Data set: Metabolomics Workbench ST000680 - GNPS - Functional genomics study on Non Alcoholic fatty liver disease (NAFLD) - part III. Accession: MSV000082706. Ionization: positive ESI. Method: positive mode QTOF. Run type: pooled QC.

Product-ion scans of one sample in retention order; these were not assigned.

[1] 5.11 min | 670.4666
peak 119.0858 15.5
peak 129.0574 2.1
peak 135.0750 2.3
peak 239.2327 10.7
peak 363.1956 2.0
peak 385.2921 35.4
peak 385.3322 3.2
peak 481.3771 2.4
peak 501.3646 23.3
peak 501.3941 6.0
peak 519.3707 58.2
peak 653.4414 100.0
peak 653.5683 2.7
peak 670.4747 77.9

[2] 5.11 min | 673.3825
peak 184.0710 79.4
peak 342.0295 72.2
peak 416.0208 89.6
peak 416.0444 19.9
peak 655.4586 75.0
peak 656.4400 100.0

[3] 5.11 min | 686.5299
peak 149.0230 42.2
peak 167.0366 9.3
peak 184.0733 21.6
peak 205.0894 11.4
peak 261.1458 4.4
peak 279.1590 46.5
peak 391.2844 100.0
peak 408.3174 5.7
peak 514.4565 8.7
peak 638.4529 18.6
peak 638.4786 4.2
peak 645.2865 9.9
peak 675.5434 64.7
peak 686.5290 34.2

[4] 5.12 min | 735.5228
peak 184.0720 17.7
peak 185.0734 3.1
peak 638.4454 13.7
peak 676.4634 3.0
peak 676.4817 4.4
peak 676.5184 4.4
peak 676.5500 11.1
peak 676.5845 4.4
peak 677.5500 100.0
peak 697.5260 24.5
peak 705.5058 4.5
peak 717.5126 3.0
peak 718.4758 6.9
peak 735.5237 88.1

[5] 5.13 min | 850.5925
peak 184.0727 16.0
peak 791.5258 4.6
peak 832.5786 100.0
peak 850.5990 96.3

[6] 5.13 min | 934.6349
peak 415.1739 4.7
peak 471.2408 3.3
peak 527.3046 9.3
peak 563.2255 1.8
peak 581.2414 4.9
peak 619.2900 3.3
peak 637.3069 6.3
peak 675.3584 5.4
peak 693.3680 10.2
peak 731.4199 6.4
peak 749.4349 18.4
peak 805.4827 5.4
peak 899.6116 1.6
peak 934.6438 100.0

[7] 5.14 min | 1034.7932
peak 413.2597 10.2
peak 414.2570 4.1
peak 414.2757 2.0
peak 638.4611 52.1
peak 643.2902 40.7
peak 644.2700 11.4
peak 644.3038 21.6
peak 644.3213 15.3
peak 697.5211 100.0
peak 697.5579 10.6
peak 698.5322 5.3
peak 1034.7974 54.8

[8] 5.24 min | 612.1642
peak 207.0314 10.5
peak 223.0625 20.6
peak 265.0159 2.3
peak 267.0016 5.8
peak 281.0507 100.0
peak 297.0820 68.8
peak 299.0611 8.8
peak 355.0704 68.6
peak 371.0970 4.6
peak 373.0811 9.5
peak 595.1372 25.2
peak 612.1635 74.4

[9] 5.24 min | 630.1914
peak 73.0489 5.2
peak 207.0212 2.2
peak 223.0634 27.4
peak 266.9857 5.0
peak 281.0505 30.7
peak 355.0689 51.8
peak 371.1060 92.5
peak 445.1073 9.7
peak 447.1181 12.9
peak 630.1934 100.0

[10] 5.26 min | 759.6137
peak 184.0726 19.7
peak 701.5606 100.0
peak 759.6136 22.8

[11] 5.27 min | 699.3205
peak 184.0761 69.0
peak 421.3274 37.6
peak 516.4756 100.0
peak 601.5159 36.0
peak 617.1141 27.3
peak 639.4520 9.3
peak 640.4476 69.6
peak 640.4695 60.3
peak 640.4860 60.4

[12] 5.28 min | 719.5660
peak 184.0740 18.4
peak 219.1661 0.9
peak 301.1501 1.4
peak 441.2917 4.4
peak 497.2871 2.2
peak 701.5439 0.5
peak 719.5706 100.0
